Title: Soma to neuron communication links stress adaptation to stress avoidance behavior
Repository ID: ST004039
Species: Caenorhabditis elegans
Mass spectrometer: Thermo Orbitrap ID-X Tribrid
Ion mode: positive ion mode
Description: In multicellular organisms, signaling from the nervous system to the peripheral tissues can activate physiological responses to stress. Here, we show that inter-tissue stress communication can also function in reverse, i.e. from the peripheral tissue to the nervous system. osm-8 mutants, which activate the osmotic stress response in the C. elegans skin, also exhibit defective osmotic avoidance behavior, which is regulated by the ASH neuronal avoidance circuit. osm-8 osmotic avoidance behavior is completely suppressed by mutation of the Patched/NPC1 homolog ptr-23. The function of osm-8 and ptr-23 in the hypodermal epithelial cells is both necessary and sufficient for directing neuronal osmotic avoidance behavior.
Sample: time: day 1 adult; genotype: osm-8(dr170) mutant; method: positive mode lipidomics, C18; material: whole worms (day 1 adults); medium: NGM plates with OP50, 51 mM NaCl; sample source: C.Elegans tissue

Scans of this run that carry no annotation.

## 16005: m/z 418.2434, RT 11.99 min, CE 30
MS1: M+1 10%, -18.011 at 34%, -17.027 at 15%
strong (>30%): 58.6555 69.5748 88.1118 88.4449 117.7528

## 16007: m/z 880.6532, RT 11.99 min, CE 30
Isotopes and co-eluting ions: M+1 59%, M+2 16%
strong (>30%): 184.0731
weak (<5%): 93.3346 138.4738 302.6537 514.2109 537.0652

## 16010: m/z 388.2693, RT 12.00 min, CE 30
strong (>30%): 88.1121
medium (5-30%): 66.2341 74.5366 99.8004 205.7884

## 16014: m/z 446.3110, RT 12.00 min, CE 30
strong (>30%): 58.8057 88.1119 95.6218 129.3193 130.2949 159.3584 186.3546 329.7139

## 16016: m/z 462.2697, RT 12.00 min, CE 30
strong (>30%): 65.5760 88.1120 104.2638 191.5404 191.6647 390.9244

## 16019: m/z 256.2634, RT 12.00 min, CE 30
strong (>30%): 256.2633
medium (5-30%): 50.8000 59.1996 111.0434 172.5660 206.5345 245.4366

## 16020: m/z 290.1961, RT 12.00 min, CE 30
strong (>30%): 169.0865 227.1272
medium (5-30%): 199.1659 200.9520

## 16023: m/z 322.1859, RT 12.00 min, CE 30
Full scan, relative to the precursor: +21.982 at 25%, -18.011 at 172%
strong (>30%): 53.9470 64.9990 224.2279

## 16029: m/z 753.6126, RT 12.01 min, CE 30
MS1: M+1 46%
strong (>30%): 184.0733

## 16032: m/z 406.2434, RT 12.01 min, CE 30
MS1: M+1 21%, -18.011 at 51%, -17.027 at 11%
strong (>30%): 75.6943 104.1594 146.2139 163.7233 357.5920 371.8872 393.0431

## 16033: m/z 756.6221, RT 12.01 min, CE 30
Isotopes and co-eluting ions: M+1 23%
strong (>30%): 184.0728 185.0766
medium (5-30%): 86.0965 186.0775 601.5217 615.5285
weak (<5%): 176.8428 310.9707

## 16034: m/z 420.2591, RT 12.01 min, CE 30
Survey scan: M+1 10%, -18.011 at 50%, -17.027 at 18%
strong (>30%): 61.9515 97.0644 334.0421 342.0057

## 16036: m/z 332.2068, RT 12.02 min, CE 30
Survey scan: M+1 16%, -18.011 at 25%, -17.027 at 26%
strong (>30%): 88.1114 109.8864 169.0872 255.9656

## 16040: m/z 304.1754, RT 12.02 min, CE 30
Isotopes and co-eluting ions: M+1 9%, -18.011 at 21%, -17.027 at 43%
strong (>30%): 70.9266 123.0800 125.8520 130.8475

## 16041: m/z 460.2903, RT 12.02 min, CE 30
strong (>30%): 85.4076 87.1383 88.1119 159.0651 383.3109

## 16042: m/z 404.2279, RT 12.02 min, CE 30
strong (>30%): 62.9791 70.8763 88.1119 99.0444 120.1532

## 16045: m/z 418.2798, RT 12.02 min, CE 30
strong (>30%): 57.1297 75.6607 88.1117 88.1687 89.3434 92.5116 97.0645 288.1246

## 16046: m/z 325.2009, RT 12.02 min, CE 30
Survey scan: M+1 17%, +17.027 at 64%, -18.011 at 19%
strong (>30%): 123.0798 193.9215 232.0061 318.6870

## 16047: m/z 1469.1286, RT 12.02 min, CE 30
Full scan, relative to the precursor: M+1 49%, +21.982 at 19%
strong (>30%): 184.0731 587.5133
medium (5-30%): 310.9619 528.5011

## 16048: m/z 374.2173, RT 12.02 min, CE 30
strong (>30%): 52.0061 60.0620 64.0833 88.1122 88.1192 190.9162

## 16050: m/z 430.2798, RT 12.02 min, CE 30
strong (>30%): 86.6983 88.1119 190.6538 195.3388 198.6615 229.6157 273.8982

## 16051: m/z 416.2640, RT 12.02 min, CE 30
strong (>30%): 58.8981 88.1122 106.8582 275.8856

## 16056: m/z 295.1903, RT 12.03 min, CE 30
strong (>30%): 63.0559 111.9318 169.8073 239.9006

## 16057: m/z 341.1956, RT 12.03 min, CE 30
strong (>30%): 88.1123 173.7996

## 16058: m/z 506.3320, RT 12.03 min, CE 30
strong (>30%): 82.8818 88.1118 102.9225 239.0390 303.9978

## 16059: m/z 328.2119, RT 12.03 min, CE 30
strong (>30%): 53.6943 59.5146 70.2114 88.1122 101.2703 291.4196

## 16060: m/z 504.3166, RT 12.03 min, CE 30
strong (>30%): 88.1120 167.9168 230.2119 270.8787

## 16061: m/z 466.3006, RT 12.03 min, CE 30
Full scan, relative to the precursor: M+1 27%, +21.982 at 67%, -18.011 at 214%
strong (>30%): 51.9005 72.0042 100.9192 109.0971 149.1432 199.7954 221.9270 359.2321

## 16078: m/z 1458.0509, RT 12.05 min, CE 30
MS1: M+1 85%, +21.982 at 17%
strong (>30%): 575.5038 601.5182
medium (5-30%): 184.0739 516.2038 602.5098 646.7401 931.8479 991.9796 1228.8717

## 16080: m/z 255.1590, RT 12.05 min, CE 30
strong (>30%): 51.2169 52.4944 59.5987 78.9319 155.1411

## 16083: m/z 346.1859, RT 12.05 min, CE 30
strong (>30%): 58.7217 65.1958 74.4357 96.5899 101.9081 140.3620 328.0276

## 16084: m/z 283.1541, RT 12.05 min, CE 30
strong (>30%): 52.9110 62.0298 62.9532 92.9198 180.9766

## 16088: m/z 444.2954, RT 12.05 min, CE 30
strong (>30%): 58.9968 76.5190 168.4818

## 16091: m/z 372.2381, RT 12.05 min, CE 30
strong (>30%): 58.9750 69.8900 88.1120 180.0160 305.0039

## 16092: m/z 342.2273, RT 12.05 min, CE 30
strong (>30%): 78.7614 88.1120 162.2993 165.3416 292.7788 325.7988

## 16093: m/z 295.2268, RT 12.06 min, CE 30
strong (>30%): 51.3195 53.7095 77.8499 85.3516 97.3052 185.2011

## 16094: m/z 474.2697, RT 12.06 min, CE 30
strong (>30%): 52.9630 61.0808 88.1118 146.9124 333.8788

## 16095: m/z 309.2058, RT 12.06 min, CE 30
strong (>30%): 82.9869 126.6073 138.6962 154.0656 170.4650 275.0216

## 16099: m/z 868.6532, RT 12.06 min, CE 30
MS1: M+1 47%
strong (>30%): 184.0731
medium (5-30%): 810.6025
weak (<5%): 184.0517

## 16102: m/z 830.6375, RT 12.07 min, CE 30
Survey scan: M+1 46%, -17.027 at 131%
strong (>30%): 184.0731
weak (<5%): 772.5938

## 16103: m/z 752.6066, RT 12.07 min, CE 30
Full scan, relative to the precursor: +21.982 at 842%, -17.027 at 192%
strong (>30%): 184.0731

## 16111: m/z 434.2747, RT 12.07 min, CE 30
strong (>30%): 60.4962 88.1121 228.3056 336.9098 356.2563

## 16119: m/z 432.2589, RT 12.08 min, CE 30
strong (>30%): 52.2463 61.8327 88.1118 92.1294

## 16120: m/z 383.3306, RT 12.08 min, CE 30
strong (>30%): 383.3290
medium (5-30%): 58.9702 69.1104 81.9316 126.7593 246.5818

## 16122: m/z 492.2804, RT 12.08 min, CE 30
strong (>30%): 78.3659 85.6752 98.6721 102.1274

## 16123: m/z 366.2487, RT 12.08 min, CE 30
strong (>30%): 57.4356 95.6295 111.0463 268.8923

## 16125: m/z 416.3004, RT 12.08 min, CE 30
strong (>30%): 78.0304 88.1118 96.0850 107.9731 145.1858 343.2404

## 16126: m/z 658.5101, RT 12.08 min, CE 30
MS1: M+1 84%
strong (>30%): 89.0596 133.0859
medium (5-30%): 73.9438 153.8693 252.1368

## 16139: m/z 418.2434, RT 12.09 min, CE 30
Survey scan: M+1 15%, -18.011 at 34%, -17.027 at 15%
strong (>30%): 73.9945 88.1117 132.0707 299.8451 351.7243

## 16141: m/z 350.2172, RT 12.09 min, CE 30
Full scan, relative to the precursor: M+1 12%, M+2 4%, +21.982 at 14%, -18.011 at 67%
strong (>30%): 50.4946 57.8507 134.4563 152.8390 164.5284 177.6181 218.3822

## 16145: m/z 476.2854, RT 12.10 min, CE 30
strong (>30%): 59.0604 88.1119 93.5071 142.3428 383.0219

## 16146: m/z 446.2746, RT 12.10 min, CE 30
strong (>30%): 72.2310 88.1119 110.9326
medium (5-30%): 80.6515 191.6588

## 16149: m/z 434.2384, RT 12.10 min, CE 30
strong (>30%): 61.3085 67.4544 67.9788 72.8560 88.1120

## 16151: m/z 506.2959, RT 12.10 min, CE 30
strong (>30%): 250.2522
medium (5-30%): 88.1120 237.1546 268.2623

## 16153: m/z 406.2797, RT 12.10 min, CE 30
strong (>30%): 56.2686 63.5634 74.0316 88.1121 89.6693 116.7902 188.5184 217.4173

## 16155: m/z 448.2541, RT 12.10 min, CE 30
strong (>30%): 88.1118
medium (5-30%): 99.0433 173.1389 227.0341

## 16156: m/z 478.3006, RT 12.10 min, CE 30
strong (>30%): 88.1119
medium (5-30%): 56.6681 66.3653 75.2948 75.8134 92.2917 101.1874 125.8683

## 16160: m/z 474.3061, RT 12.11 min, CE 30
strong (>30%): 83.9822 88.1117 174.2205 211.1712 238.9834 356.7496

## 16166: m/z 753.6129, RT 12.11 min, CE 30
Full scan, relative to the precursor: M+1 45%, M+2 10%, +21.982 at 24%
strong (>30%): 184.0731

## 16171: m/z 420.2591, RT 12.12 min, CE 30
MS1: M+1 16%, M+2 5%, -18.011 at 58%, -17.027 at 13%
strong (>30%): 74.0965 101.0606 149.0238 284.7210

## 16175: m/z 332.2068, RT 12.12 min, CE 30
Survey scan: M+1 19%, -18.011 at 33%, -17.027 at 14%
strong (>30%): 57.0929 83.7268 92.8094 153.8692 262.6494

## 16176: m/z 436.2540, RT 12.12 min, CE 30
strong (>30%): 149.0230
medium (5-30%): 50.0769 71.0856 89.9340 167.0326

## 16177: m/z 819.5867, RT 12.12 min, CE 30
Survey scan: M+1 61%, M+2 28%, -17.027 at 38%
strong (>30%): 100.0690 102.0557 146.9817 184.0739 368.0844 428.9029 434.3044 603.5405 649.9146

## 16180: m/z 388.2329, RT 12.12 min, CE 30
strong (>30%): 88.1120 124.1414
medium (5-30%): 61.3709 64.8502 65.4695 77.5255 95.9741

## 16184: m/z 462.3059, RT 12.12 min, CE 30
strong (>30%): 88.1119 102.1270 124.9882 128.0054

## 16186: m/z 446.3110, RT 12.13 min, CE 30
strong (>30%): 50.2896 50.4478 72.6747 75.2360 76.4281 88.1121 102.1278 161.4181 378.6227
medium (5-30%): 119.8140

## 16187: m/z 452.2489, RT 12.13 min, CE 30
strong (>30%): 51.9634 80.0698 89.0595 239.1495 315.2119

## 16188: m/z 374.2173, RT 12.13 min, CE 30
strong (>30%): 59.0603 74.0962 88.1120 141.8869

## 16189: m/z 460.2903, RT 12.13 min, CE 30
strong (>30%): 58.9407 59.0603 68.9690 70.9915 102.1278 119.0852 159.0651 184.2135 222.8937 415.7632

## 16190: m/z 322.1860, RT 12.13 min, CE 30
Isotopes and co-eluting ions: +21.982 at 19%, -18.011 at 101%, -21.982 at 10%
strong (>30%): 55.7783 61.2705 162.5867 293.2676

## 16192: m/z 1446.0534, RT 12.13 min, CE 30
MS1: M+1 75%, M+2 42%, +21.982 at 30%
strong (>30%): 563.5019 601.5183
medium (5-30%): 150.2809 158.5311 159.4937 224.8244

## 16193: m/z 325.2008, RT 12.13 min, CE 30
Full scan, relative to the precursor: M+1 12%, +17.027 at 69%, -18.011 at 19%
strong (>30%): 169.0872 207.2147 238.0654 238.0966

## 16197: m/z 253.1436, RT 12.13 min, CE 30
strong (>30%): 53.4771 62.0538 64.2013 75.7627 187.3219 190.2083 253.1429

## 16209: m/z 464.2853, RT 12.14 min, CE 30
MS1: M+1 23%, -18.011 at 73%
strong (>30%): 59.0604 74.0966 77.5890 99.0440 138.7847

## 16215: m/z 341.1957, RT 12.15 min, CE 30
strong (>30%): 51.2564 56.0861 70.7207 78.7216 87.6392 93.9740 222.3812

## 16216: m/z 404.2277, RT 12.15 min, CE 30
strong (>30%): 88.1119
medium (5-30%): 54.9820 170.0565 237.7568

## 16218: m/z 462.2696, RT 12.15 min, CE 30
strong (>30%): 50.4414 88.1122 102.1275 150.7061

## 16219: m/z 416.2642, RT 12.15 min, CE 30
strong (>30%): 88.1121
medium (5-30%): 56.0471 73.9463 82.9478 267.2123 279.2205 327.1139 335.7479 394.7960

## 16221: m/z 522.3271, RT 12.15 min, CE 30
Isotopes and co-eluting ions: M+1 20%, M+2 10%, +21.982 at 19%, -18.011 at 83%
strong (>30%): 57.9499 97.0642 257.0058 431.1167

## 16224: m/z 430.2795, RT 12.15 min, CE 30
strong (>30%): 88.1120 102.1272 131.0739 177.8488

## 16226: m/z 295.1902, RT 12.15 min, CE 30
strong (>30%): 158.3664

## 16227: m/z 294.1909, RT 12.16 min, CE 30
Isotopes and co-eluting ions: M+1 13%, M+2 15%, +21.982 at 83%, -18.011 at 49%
strong (>30%): 54.2809 55.4775 120.2495 121.7044 135.8688 152.7611

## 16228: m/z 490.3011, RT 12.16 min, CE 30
strong (>30%): 59.0602 62.0877 88.1120 106.0692 123.0793 413.2981 445.9971
medium (5-30%): 477.4278

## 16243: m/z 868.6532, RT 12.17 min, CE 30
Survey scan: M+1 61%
strong (>30%): 184.0729
medium (5-30%): 99.9738 349.4099 428.8646

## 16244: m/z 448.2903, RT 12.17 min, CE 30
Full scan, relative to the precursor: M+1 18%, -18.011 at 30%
strong (>30%): 88.1115
medium (5-30%): 55.2609 59.0603 111.8329 164.6161

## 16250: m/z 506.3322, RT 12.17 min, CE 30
strong (>30%): 250.2525
medium (5-30%): 88.1118 133.1553 152.8133

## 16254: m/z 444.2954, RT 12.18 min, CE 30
strong (>30%): 54.0766 59.0602 88.1119 92.9083

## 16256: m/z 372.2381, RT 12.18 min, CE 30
strong (>30%): 88.1122
medium (5-30%): 77.1330 95.0854 114.2078

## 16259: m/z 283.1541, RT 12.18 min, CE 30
strong (>30%): 67.0123 123.0801 201.9053 283.1529

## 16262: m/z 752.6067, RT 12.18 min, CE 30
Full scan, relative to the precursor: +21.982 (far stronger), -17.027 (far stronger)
strong (>30%): 184.0732
weak (<5%): 184.0519

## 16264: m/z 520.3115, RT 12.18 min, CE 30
strong (>30%): 88.1124 136.3593 167.7179 262.4022 335.1303 385.3892

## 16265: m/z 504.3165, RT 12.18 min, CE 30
strong (>30%): 59.0601 81.9004 88.1121 293.7676
medium (5-30%): 100.9702

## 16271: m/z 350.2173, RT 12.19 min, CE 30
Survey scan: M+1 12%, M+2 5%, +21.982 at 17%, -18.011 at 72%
strong (>30%): 61.4633 75.8434 80.8642 91.4330 92.1242 109.5725

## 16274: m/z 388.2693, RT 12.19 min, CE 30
strong (>30%): 88.1119
medium (5-30%): 88.6469 119.3252 169.0853

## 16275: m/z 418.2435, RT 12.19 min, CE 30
strong (>30%): 62.9094 70.5523 83.3906 88.1120 124.5901 181.4233 204.4429

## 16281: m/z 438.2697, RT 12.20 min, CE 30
strong (>30%): 62.0393 133.0856 135.8178 177.9542 207.7974

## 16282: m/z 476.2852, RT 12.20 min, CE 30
strong (>30%): 59.0603 67.8449 88.1121 89.5237 102.2461 146.6417 331.6115

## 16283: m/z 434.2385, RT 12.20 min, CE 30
strong (>30%): 59.0599 74.0966 88.1120 89.9405 307.0374 324.1485

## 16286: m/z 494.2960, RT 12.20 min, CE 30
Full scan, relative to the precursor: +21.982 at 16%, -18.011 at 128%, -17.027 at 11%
strong (>30%): 53.6631 59.0602 74.3976 88.1121 102.5500

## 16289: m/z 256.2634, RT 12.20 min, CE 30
strong (>30%): 256.2635
medium (5-30%): 52.5103 86.5362 111.0441 189.0617
